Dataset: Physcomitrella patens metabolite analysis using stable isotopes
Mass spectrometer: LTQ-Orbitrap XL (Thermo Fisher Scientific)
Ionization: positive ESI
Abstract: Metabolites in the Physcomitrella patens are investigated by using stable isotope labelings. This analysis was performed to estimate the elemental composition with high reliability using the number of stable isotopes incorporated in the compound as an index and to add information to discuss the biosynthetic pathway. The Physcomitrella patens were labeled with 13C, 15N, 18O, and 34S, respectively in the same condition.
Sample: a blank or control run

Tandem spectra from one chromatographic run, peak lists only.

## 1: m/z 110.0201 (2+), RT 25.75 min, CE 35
strong (>30%): 89.7336
medium (5-30%): 98.3972

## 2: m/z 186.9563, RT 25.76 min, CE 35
strong (>30%): 146.0022
medium (5-30%): 115.0280 125.0201 143.0447 97.0887 129.0124 163.9225
weak (<5%): 147.0040 141.9971 169.1882

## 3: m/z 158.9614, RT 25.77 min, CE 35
strong (>30%): 97.0624
medium (5-30%): 117.0246 114.9721 117.9825 129.0693 107.0595
weak (<5%): 101.0683

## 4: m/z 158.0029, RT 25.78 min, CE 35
strong (>30%): 117.0249
medium (5-30%): 107.0587

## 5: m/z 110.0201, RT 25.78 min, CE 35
strong (>30%): 89.7401
medium (5-30%): 98.3871

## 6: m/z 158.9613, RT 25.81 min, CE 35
strong (>30%): 97.0393
medium (5-30%): 117.0303 114.9525 118.0031 129.0319 107.1181
weak (<5%): 101.0096

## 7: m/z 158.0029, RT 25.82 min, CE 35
strong (>30%): 117.0399
medium (5-30%): 107.0713

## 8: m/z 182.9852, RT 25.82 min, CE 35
strong (>30%): 141.9890
medium (5-30%): 139.0663

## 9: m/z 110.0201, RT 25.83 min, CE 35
strong (>30%): 89.7215
medium (5-30%): 98.3973

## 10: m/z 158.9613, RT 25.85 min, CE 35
strong (>30%): 97.0826
medium (5-30%): 117.0656 115.0124 118.0282 129.0925 107.0488
weak (<5%): 101.0520

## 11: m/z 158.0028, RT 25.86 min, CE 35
strong (>30%): 117.0488

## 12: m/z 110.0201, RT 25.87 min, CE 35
strong (>30%): 108.1127
medium (5-30%): 82.1105 105.0880 102.8696 66.0910
